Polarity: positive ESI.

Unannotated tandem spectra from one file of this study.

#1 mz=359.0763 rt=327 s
strong | 137.0235 / 121.1349 / 90.0876 / 172.9788 / 125.0718

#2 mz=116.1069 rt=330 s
strong | 116.1069 / 74.0602 / 74.9373 / 73.3013
weak | 85.8456 / 64.4248 / 74.3817 / 49.5191

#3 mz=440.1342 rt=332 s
strong | 285.0247 / 161.5362 / 96.4338 / 137.0232 / 308.5109

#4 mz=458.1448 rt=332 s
strong | 137.0239 / 53.0116 / 168.9947 / 77.8766 / 237.0589 / 63.9284

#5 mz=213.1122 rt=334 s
strong | 51.5852 / 73.9347 / 89.7789 / 102.1225

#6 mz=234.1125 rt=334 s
strong | 234.1124 / 123.0441 / 111.9990 / 102.0871 / 51.9927 / 214.8346 / 58.0786 / 173.0356

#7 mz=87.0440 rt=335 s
strong | 87.0441 / 43.0177 / 77.5526 / 70.0648

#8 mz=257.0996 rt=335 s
strong | 257.0999
weak | 57.0700 / 83.8789 / 163.0586 / 53.0177 / 129.0242

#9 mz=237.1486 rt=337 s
strong | 237.1484 / 207.1029 / 169.9330 / 55.9345 / 213.9233 / 149.0930

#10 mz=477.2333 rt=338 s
strong | 73.6696 / 264.2944 / 446.6968 / 130.6900

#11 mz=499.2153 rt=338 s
strong | 347.0968 / 153.8618 / 90.0260 / 148.8567

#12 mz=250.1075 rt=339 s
strong | 98.0597 / 139.0196 / 160.0838 / 126.1315

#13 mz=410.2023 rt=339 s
strong | 71.2257 / 58.2896 / 56.4641 / 118.7943

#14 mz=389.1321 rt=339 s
strong | 338.1679 / 64.9140 / 74.0303

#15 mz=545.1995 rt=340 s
strong | 545.1991
weak | 94.0967 / 249.0128 / 289.8330

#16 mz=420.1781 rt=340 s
strong | 181.0493 / 167.0714 / 217.5766 / 63.8633 / 110.0805 / 264.6857

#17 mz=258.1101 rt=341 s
strong | 258.1083 / 207.8760
weak | 230.8921 / 225.8866 / 234.9897 / 52.9233 / 186.0923 / 97.0077 / 94.9244 / 91.9413 / 57.0700

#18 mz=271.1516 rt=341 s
strong | 271.1518 / 56.2442 / 99.1737 / 57.9316 / 60.9734

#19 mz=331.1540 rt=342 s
strong | 137.0600 / 71.0331 / 152.2622 / 79.3893 / 124.7554

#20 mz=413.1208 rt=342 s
strong | 413.1212 / 65.1926 / 182.4866 / 113.4187 / 59.0529 / 58.6054 / 78.2172 / 97.2296 / 50.5399

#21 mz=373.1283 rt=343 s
strong | 201.0549 / 236.2098 / 54.3203 / 128.0665

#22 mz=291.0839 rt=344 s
strong | 92.0515 / 118.5829 / 67.5492 / 163.0722 / 151.4104

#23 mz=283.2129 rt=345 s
strong | 70.0651 / 112.0869
weak | 283.2128

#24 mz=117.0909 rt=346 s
strong | 90.0500 / 46.4866 / 51.1621 / 73.7655

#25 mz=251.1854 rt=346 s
strong | 59.0491
weak | 74.4967 / 82.5061

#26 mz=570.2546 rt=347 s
strong | 219.1018 / 285.7230 / 223.7628 / 174.0673 / 463.3549 / 135.0421

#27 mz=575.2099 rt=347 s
strong | 575.2103 / 200.7609 / 120.8765 / 200.1432 / 105.0478

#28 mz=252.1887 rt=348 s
strong | 59.0492 / 72.9107 / 192.9991 / 207.0093

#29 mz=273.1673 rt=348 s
strong | 273.1673

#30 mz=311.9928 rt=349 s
strong | 60.8987 / 145.7097 / 189.8024 / 50.4189

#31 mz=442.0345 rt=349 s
strong | 177.0551 / 145.0289 / 117.0341 / 89.0384 / 149.0610 / 300.9654 / 268.3238 / 206.9740 / 95.8854 / 142.0163 / 231.1587 / 61.0483 / 386.6895 / 53.9336

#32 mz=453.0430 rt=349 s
strong | 282.3875 / 108.8831 / 85.0028 / 70.1074 / 55.7917 / 174.8786 / 61.6314

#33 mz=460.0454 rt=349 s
strong | 157.0887 / 89.9193 / 248.9246 / 275.2037 / 446.3339 / 273.3093 / 169.8871 / 286.2551

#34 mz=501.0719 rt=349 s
strong | 177.0547 / 117.0333 / 145.0284 / 150.8510 / 426.3676 / 190.9059

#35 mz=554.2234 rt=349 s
strong | 66.1849 / 183.5240 / 79.4266 / 345.1327 / 108.8148 / 88.1875

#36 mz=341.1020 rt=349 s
strong | 341.1057 / 313.1042 / 262.4718 / 66.6100 / 51.6765

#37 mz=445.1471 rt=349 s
strong | 445.1469
weak | 218.0554 / 133.0285 / 177.0555 / 123.0443 / 138.8382 / 351.8363

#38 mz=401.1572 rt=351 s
strong | 401.1568
weak | 57.9275 / 211.9227 / 183.7967

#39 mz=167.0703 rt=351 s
strong | 43.0179 / 84.9598 / 74.4023
weak | 77.8602 / 112.8076

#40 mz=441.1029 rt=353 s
strong | 193.0495
weak | 84.5581 / 80.1221 / 199.9872

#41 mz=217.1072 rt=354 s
strong | 155.0701 / 217.1049 / 173.0806 / 111.0439 / 83.0491 / 51.0809 / 63.0220

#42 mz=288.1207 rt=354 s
strong | 288.1207 / 220.9958 / 63.9180 / 259.2149

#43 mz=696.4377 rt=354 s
strong | 123.6143 / 96.8668 / 97.0974 / 222.8017 / 174.6789 / 176.3027

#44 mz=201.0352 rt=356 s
strong | 90.7947 / 53.4093 / 53.7750 / 125.6755 / 82.9602

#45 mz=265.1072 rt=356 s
strong | 173.0961 / 265.1072 / 170.0468 / 87.9574 / 60.9094

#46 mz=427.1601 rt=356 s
strong | 55.4197 / 154.9490 / 65.7300 / 52.8342 / 77.2847 / 111.4448 / 51.3280 / 101.7407 / 167.9977 / 65.1260 / 86.9536 / 57.0969 / 59.3181 / 320.4742

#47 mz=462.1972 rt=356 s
strong | 128.6383 / 203.3040 / 78.5813 / 176.1602 / 74.8399 / 101.7447

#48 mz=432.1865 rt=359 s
strong | 127.0398 / 60.2634 / 80.9494 / 280.9157 / 190.6063 / 137.2176

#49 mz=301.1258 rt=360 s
strong | 301.1259 / 53.0344 / 53.1216 / 70.1146 / 61.5125 / 72.6636 / 273.7041

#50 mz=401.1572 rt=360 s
strong | 330.0445 / 126.0920 / 72.3847 / 322.9184

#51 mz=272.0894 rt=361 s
strong | 120.0736 / 79.2425
